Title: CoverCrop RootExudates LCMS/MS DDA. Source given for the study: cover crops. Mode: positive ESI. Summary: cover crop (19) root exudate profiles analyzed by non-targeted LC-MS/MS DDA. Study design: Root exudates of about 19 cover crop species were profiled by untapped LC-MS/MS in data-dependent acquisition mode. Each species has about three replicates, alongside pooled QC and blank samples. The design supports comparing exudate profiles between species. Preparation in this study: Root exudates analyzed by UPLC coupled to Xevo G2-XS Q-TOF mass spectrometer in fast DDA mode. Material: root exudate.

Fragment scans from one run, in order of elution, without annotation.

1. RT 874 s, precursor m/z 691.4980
118.0949 / 0.446
206.9759 / 0.243
249.1087 / 0.338
273.1243 / 0.324
318.8686 / 0.365
447.3034 / 1.000
505.2643 / 0.297
535.4147 / 0.338
561.4119 / 0.257
607.4135 / 0.270
610.9315 / 0.257
613.9169 / 0.243
626.4511 / 0.243
661.5443 / 0.338
663.4365 / 0.378
673.4424 / 0.297
687.4973 / 0.351

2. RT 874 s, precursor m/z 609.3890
106.9656 / 0.205
255.1247 / 0.318
297.2234 / 0.216
331.1720 / 0.205
355.0794 / 0.648
359.9869 / 0.239
400.1744 / 0.693
429.2965 / 0.227
457.2489 / 0.352
460.9025 / 0.239
557.4979 / 0.375
562.7297 / 1.000
564.2692 / 0.205
569.3951 / 0.534
605.2379 / 0.250

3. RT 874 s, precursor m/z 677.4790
186.1224 / 0.300
283.1161 / 0.350
327.0822 / 0.333
341.1053 / 0.333
372.2817 / 1.000
397.7389 / 0.350
409.0694 / 0.383
507.4084 / 0.417
508.1892 / 0.550
552.2643 / 0.300
559.4711 / 0.300

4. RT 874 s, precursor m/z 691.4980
183.0604 / 0.400
303.0923 / 1.000
345.2735 / 0.364
388.1143 / 0.364
522.1718 / 0.345
545.4531 / 0.382
611.9180 / 0.436

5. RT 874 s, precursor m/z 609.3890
206.8882 / 0.857
354.0227 / 0.892
500.0919 / 0.643
506.4022 / 1.000
577.5146 / 0.892

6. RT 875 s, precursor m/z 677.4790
259.9849 / 0.439
266.2201 / 0.586
301.1467 / 0.659
341.2335 / 0.610
391.1169 / 0.488
484.9706 / 0.513
500.0125 / 0.561
523.4828 / 1.000
594.9124 / 0.513
595.9693 / 0.464
614.3395 / 0.464
618.9993 / 0.537
650.2800 / 0.488

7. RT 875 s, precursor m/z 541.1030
149.0619 / 0.667
199.0399 / 0.727
241.1157 / 1.000
282.0590 / 0.606
312.3036 / 0.667
441.1563 / 0.545
441.3850 / 0.940
523.5109 / 0.940

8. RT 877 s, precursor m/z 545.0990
217.0506 / 0.514
273.0786 / 0.600
279.0916 / 0.685
316.0810 / 0.543
352.3018 / 0.714
456.2844 / 0.685
487.3623 / 1.000
497.3414 / 0.600
499.2495 / 0.628
500.2930 / 0.743

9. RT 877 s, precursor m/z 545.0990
96.0887 / 0.588
165.0538 / 0.706
283.0553 / 0.617
318.2240 / 0.647
353.2305 / 0.853
454.2705 / 1.000
486.7985 / 0.765
499.2764 / 0.617
504.3071 / 0.529
505.4051 / 0.588
527.3866 / 0.765

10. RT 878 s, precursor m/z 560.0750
125.0606 / 0.545
149.0616 / 0.879
206.9514 / 1.000
259.2276 / 0.576
301.1101 / 0.545
395.4733 / 0.818
417.2293 / 0.818
444.9720 / 0.545
475.3390 / 0.545
560.0795 / 0.576

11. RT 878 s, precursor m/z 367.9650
326.9670 / 1.000
327.9649 / 0.236

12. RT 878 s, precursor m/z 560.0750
217.9865 / 0.727
315.1143 / 0.576
359.1571 / 0.667
450.6641 / 0.727
501.3595 / 1.000

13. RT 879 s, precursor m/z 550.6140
123.0431 / 0.380
148.0848 / 0.360
173.0866 / 0.460
237.1391 / 0.540
333.1994 / 0.420
415.0402 / 0.360
429.0007 / 1.000
439.2086 / 0.800
468.9536 / 0.420
490.9908 / 0.500
523.0082 / 0.500
523.2789 / 0.580
523.4772 / 0.380

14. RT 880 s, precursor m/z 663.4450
80.9528 / 1.000
175.1446 / 0.657
217.0448 / 0.586
241.0224 / 0.443
421.1512 / 0.314
467.1956 / 0.286
496.2743 / 0.257
499.3692 / 0.257
552.3472 / 0.814
607.3848 / 0.514

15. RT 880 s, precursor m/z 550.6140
87.0415 / 0.286
163.1541 / 0.286
265.0056 / 0.257
346.2928 / 0.314
382.1337 / 0.271
384.9459 / 0.286
433.3380 / 1.000
468.9444 / 0.314
499.9124 / 0.557
509.4317 / 0.471

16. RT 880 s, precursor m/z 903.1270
235.0092 / 0.014
286.0649 / 0.013
534.7291 / 0.015
586.4471 / 0.014
684.2471 / 0.016
770.9875 / 0.017
776.8896 / 0.013
784.5845 / 0.026
796.5584 / 0.021
834.3021 / 0.023
840.6010 / 0.044
857.7086 / 0.013
876.5910 / 0.013
896.4221 / 0.020
903.1227 / 1.000

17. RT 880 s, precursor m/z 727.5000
192.1446 / 0.223
208.8966 / 0.348
225.2635 / 0.259
454.3548 / 0.161
474.7842 / 0.205
535.2975 / 0.241
643.4067 / 0.179
655.9348 / 0.205
671.1404 / 0.179
686.4703 / 0.335
727.5028 / 1.000

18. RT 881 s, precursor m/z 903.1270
393.9273 / 0.017
488.3895 / 0.023
536.9934 / 0.018
575.7850 / 0.027
681.7170 / 0.019
712.9082 / 0.021
740.8092 / 0.017
745.3163 / 0.045
745.6162 / 0.031
855.9803 / 0.049
890.5745 / 0.017
903.1232 / 1.000

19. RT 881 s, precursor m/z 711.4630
117.0987 / 0.163
217.1418 / 0.157
218.1391 / 0.119
395.8484 / 0.251
406.1023 / 0.113
407.9879 / 0.189
414.2434 / 0.157
511.4269 / 0.157
549.4911 / 0.157
567.8763 / 0.145
569.1754 / 0.126
612.4114 / 0.151
627.3917 / 0.264
637.5716 / 0.195
679.4576 / 0.151
711.4644 / 1.000

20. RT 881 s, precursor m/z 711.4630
179.0654 / 0.292
226.9341 / 0.462
233.1806 / 0.277
359.1371 / 0.415
433.2250 / 0.277
540.3818 / 0.339
548.4213 / 0.277
553.3746 / 1.000
627.1409 / 0.277
664.5848 / 0.277
681.2735 / 0.462

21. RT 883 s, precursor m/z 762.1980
223.0802 / 0.328
281.2500 / 0.394
283.0504 / 0.641
283.0630 / 0.803
284.0557 / 0.344
343.0143 / 0.377
355.0725 / 0.295
356.0691 / 0.344
357.0653 / 0.361
359.0706 / 0.328
372.1147 / 0.394
373.1059 / 0.361
383.2206 / 0.541
429.0715 / 0.344
429.0924 / 0.688
431.0778 / 1.000
432.0862 / 0.312
505.1284 / 0.295
506.1086 / 0.822
506.1238 / 0.368
517.3752 / 0.295
612.0225 / 0.295
716.4382 / 0.344
721.9323 / 0.312
735.4396 / 0.394
762.1999 / 0.328

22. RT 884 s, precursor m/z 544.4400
260.1485 / 0.902
273.0990 / 0.381
301.1757 / 0.601
426.3098 / 0.441
431.7281 / 0.401
492.9122 / 0.501
526.2823 / 0.561
544.4323 / 1.000

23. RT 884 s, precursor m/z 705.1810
117.0922 / 0.131
171.0844 / 0.086
186.1334 / 0.093
219.1853 / 0.183
243.1749 / 0.090
297.0152 / 0.075
314.2636 / 0.127
346.2315 / 0.202
401.0602 / 0.097
402.2549 / 0.067
416.7482 / 0.075
431.7882 / 0.078
519.0620 / 0.082
552.0195 / 0.075
614.2448 / 0.067
629.8866 / 0.067
659.4593 / 0.078
660.6998 / 0.101
663.4509 / 0.082
705.1852 / 1.000

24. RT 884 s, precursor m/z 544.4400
74.0978 / 0.677
249.0551 / 0.706
319.1427 / 0.530
349.3242 / 1.000
487.2607 / 0.971
527.6017 / 0.736
544.4323 / 0.736

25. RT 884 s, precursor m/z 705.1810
291.2751 / 0.075
376.1122 / 0.057
376.7441 / 0.034
420.8376 / 0.050
432.2405 / 0.065
452.0507 / 0.040
453.2844 / 0.057
493.8782 / 0.036
517.4357 / 0.067
526.3408 / 0.053
614.3970 / 0.034
622.9598 / 0.046
624.9589 / 0.042
660.4316 / 0.034
687.3602 / 0.040
705.1901 / 1.000

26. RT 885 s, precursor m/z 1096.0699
559.5219 / 1.000
560.5073 / 0.123
560.5278 / 0.107
560.5488 / 0.042

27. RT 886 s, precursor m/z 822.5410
198.1335 / 0.572
204.9373 / 0.339
273.1880 / 0.322
333.2079 / 0.322
435.2459 / 0.322
452.0350 / 1.000
512.8213 / 0.339
566.7546 / 0.357
573.8777 / 0.322
602.8884 / 0.322
652.9275 / 0.393
782.9543 / 0.697
794.8798 / 0.464
795.5378 / 0.322

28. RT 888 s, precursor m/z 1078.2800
220.9783 / 1.000
249.9043 / 0.408
295.1024 / 0.367
371.0821 / 0.408
373.0988 / 0.490
505.0819 / 0.408
505.1009 / 0.367
508.1125 / 0.367
528.0651 / 0.408
533.3822 / 0.469
582.2402 / 0.490
597.1618 / 0.429
806.9455 / 0.857
820.1904 / 0.367
853.5945 / 0.449
872.8026 / 0.408
912.0405 / 0.429
1032.9691 / 0.408
1035.2101 / 0.367
1059.9258 / 0.429

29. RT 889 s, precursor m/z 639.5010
217.0963 / 0.328
221.0870 / 0.301
320.2159 / 0.259
344.0397 / 0.451
430.2621 / 0.314
435.1094 / 0.246
558.9468 / 0.259
604.4550 / 0.383
639.4944 / 1.000

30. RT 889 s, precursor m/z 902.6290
436.1016 / 0.039
543.5028 / 0.068
549.3513 / 0.033
598.5225 / 0.033
844.3011 / 0.039
845.7185 / 0.035
866.6183 / 0.035
885.1124 / 0.033
889.5787 / 0.046
902.6294 / 1.000

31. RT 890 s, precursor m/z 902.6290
239.1746 / 0.041
258.1406 / 0.041
262.0695 / 0.035
366.2453 / 0.042
545.2156 / 0.035
561.3550 / 0.041
778.9625 / 0.044
804.5267 / 0.035
862.6938 / 0.039
902.6205 / 1.000

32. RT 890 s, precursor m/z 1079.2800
311.0163 / 0.016
359.0770 / 0.017
505.1176 / 0.016
565.2406 / 0.017
644.2737 / 0.018
1004.5797 / 0.017
1079.2679 / 1.000

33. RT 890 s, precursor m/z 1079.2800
373.1126 / 0.679
872.8115 / 0.714
915.7109 / 1.000
950.2893 / 0.643
977.9597 / 0.786
998.8374 / 0.928
1036.9509 / 0.679
1044.2705 / 0.714
1059.7371 / 0.643
1059.9556 / 0.857

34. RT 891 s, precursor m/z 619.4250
289.1292 / 0.556
364.2069 / 0.695
532.9122 / 0.695
559.4755 / 0.834
560.3287 / 1.000
577.4300 / 0.528
598.4941 / 0.639

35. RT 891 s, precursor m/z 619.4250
100.1109 / 0.114
349.2490 / 0.108
416.0468 / 0.114
447.3025 / 0.126
448.1923 / 0.120
559.4967 / 0.108
574.3358 / 0.120
602.5934 / 0.108
619.4183 / 1.000

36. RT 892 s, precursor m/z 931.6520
478.3404 / 0.052
605.2266 / 0.051
659.6420 / 0.101
815.5597 / 0.034
847.3934 / 0.034
898.6443 / 0.043
931.6494 / 1.000

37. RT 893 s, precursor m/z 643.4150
98.9916 / 0.643
133.0840 / 1.000
221.1450 / 0.643
228.1034 / 0.643
285.0175 / 0.714
293.1631 / 0.678
294.9431 / 0.643
482.3231 / 0.750
530.1672 / 0.643
554.2629 / 0.643
576.4289 / 0.643
615.3674 / 0.643

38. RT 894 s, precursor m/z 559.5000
373.2272 / 0.576
379.0847 / 0.879
468.3171 / 0.546
514.3984 / 0.819
518.3287 / 1.000
519.4174 / 0.667
519.4387 / 0.636
523.2691 / 0.788
542.4056 / 0.909

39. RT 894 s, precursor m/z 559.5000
80.0224 / 0.404
108.9611 / 0.383
144.9819 / 0.426
261.9180 / 0.553
305.1161 / 0.638
511.1671 / 0.702
519.4410 / 1.000

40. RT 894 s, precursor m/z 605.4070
101.1203 / 0.781
140.1627 / 1.000
482.7980 / 0.813
494.9076 / 0.844
